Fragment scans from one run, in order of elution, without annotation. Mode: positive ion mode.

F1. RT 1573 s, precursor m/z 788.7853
221.202 = 263
265.192 = 384
267.293 = 192
309.284 = 395
313.229 = 340
353.320 = 234
357.353 = 462
397.400 = 215
404.403 = 135
406.402 = 865
441.308 = 209
485.342 = 145
529.488 = 147
547.449 = 588
548.527 = 140
727.572 = 274
728.681 = 131
751.561 = 526
752.590 = 231
769.594 = 1000
771.491 = 10000
772.567 = 3655

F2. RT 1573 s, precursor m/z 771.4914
177.172 = 4487
221.133 = 5342
265.234 = 6064
267.247 = 1592
309.314 = 4971
313.345 = 6851
353.369 = 6353
355.389 = 1592
357.315 = 10000
397.444 = 3704
441.257 = 3586
485.333 = 1974
503.493 = 2505
547.369 = 9209
551.590 = 1692
639.549 = 2664
683.558 = 7710
684.617 = 1923
727.646 = 5703
751.479 = 8442
752.469 = 3013
753.555 = 1901

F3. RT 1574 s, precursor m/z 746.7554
177.207 = 348
221.280 = 355
265.183 = 381
309.331 = 334
315.212 = 230
353.303 = 247
397.388 = 237
406.440 = 383
407.467 = 237
441.259 = 223
547.392 = 1981
548.562 = 650
603.541 = 435
685.536 = 264
709.509 = 855
710.548 = 402
711.486 = 228
726.735 = 283
727.571 = 1552
729.458 = 10000
730.564 = 3750
731.688 = 371

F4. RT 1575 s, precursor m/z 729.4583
177.169 = 2137
221.079 = 2749
223.167 = 880
265.156 = 2600
271.005 = 1270
309.224 = 2194
315.245 = 2046
353.317 = 1924
397.336 = 1639
441.176 = 1033
459.456 = 1179
485.425 = 826
503.458 = 1471
547.375 = 10000
548.437 = 2062
597.609 = 784
623.536 = 833
641.624 = 1829
685.448 = 2231
709.489 = 2852
710.520 = 2876
711.508 = 1318

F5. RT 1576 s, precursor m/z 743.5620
161.199 = 1570
177.218 = 5371
221.166 = 4194
265.106 = 5166
285.356 = 6255
309.257 = 6855
329.311 = 8398
330.307 = 1393
353.309 = 3831
397.346 = 3696
441.383 = 2581
479.588 = 2272
485.507 = 2126
523.479 = 1744
547.428 = 10000
548.454 = 3293
593.176 = 1542
611.586 = 2253
655.518 = 5542
656.542 = 1436
699.450 = 5156
700.434 = 2764

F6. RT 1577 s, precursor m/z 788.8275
177.138 = 351
221.262 = 188
265.334 = 371
309.263 = 355
313.291 = 418
353.305 = 343
357.259 = 523
397.469 = 301
404.457 = 216
406.476 = 2482
441.250 = 212
547.469 = 634
683.508 = 260
719.603 = 269
727.702 = 241
751.582 = 637
752.523 = 179
753.511 = 221
769.601 = 1283
770.881 = 1320
771.616 = 10000
772.614 = 4187

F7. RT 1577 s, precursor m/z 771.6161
177.194 = 3813
221.275 = 3374
265.239 = 4348
283.231 = 1527
309.256 = 3950
313.309 = 7988
353.334 = 3870
355.397 = 1455
357.297 = 6953
358.298 = 1482
397.429 = 2280
441.280 = 1930
485.302 = 1357
507.419 = 1829
547.354 = 10000
548.379 = 1571
683.542 = 5410
727.576 = 4995
728.763 = 1689
751.429 = 7773
752.505 = 2996
753.416 = 1616

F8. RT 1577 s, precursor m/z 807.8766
211.072 = 1799
337.405 = 808
339.256 = 2915
357.324 = 4963
358.418 = 1101
373.387 = 5435
435.404 = 1093
509.349 = 2087
527.476 = 5283
528.475 = 1102
535.585 = 588
537.675 = 664
592.514 = 1422
653.549 = 5625
654.607 = 2925
733.617 = 4431
734.601 = 2247
787.581 = 687
788.708 = 3127
789.749 = 10000
790.707 = 2712
805.569 = 1135

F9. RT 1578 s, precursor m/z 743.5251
177.184 = 4690
221.076 = 3706
223.265 = 1306
255.321 = 1501
265.236 = 5352
285.276 = 6187
309.232 = 4414
329.245 = 9189
353.229 = 4329
397.317 = 4456
435.514 = 1666
441.219 = 2037
459.394 = 1318
479.510 = 1327
485.405 = 1516
547.348 = 10000
548.474 = 2122
637.452 = 1542
655.513 = 4944
656.620 = 1753
699.611 = 5342
700.626 = 1458

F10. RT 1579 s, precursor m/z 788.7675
177.227 = 262
221.234 = 257
265.238 = 367
309.219 = 459
313.340 = 429
353.297 = 365
357.207 = 599
397.337 = 343
404.439 = 291
406.460 = 1214
441.388 = 193
547.384 = 583
683.685 = 250
719.654 = 385
727.577 = 294
751.485 = 933
752.475 = 291
753.561 = 214
769.567 = 1620
770.892 = 1382
771.663 = 10000
772.605 = 3860

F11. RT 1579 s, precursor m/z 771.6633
177.200 = 5186
221.160 = 3179
265.164 = 5234
309.327 = 6748
313.378 = 7070
353.332 = 4580
357.300 = 7852
358.423 = 2119
397.293 = 3506
399.293 = 1569
400.857 = 1407
441.316 = 2449
485.464 = 1327
503.421 = 1624
547.367 = 9658
639.533 = 2118
683.590 = 4839
684.713 = 1846
727.553 = 4487
751.571 = 10000
752.603 = 2336
753.538 = 2227

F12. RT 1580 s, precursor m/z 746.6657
177.124 = 327
221.234 = 422
265.212 = 434
309.266 = 465
353.305 = 432
406.466 = 360
407.403 = 329
471.423 = 390
547.297 = 2013
548.423 = 531
563.560 = 471
603.639 = 1367
604.565 = 574
605.596 = 597
709.523 = 594
710.514 = 370
726.454 = 364
727.634 = 1794
728.877 = 1958
729.570 = 10000
730.507 = 4136
731.610 = 438

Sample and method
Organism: Natrarchaeobius haloalkaliphilus
Mass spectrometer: LTQ XL
Study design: Intact polar lipids of halo(alkali)philic archaea from hypersaline lakes were profiled, one run per strain. The design is a survey of lipid composition across species, with no experimental treatment.
Preparation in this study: Freeze-dried biomass extracted by modified Bligh-Dyer, redissolved in hexane:isopropanol:water, analysed by normal-phase HPLC-ion trap MS (LTQ XL).
Setting: hypersaline lake isolate
Material: archaeal biomass lipid extract
Study: Lipidome of archaea From Hypersaline Lakes2
Tags: amylolytic natronoarchaea, sulfur-respiring haloarchaea, hypersaline lakes, lipids, archaea
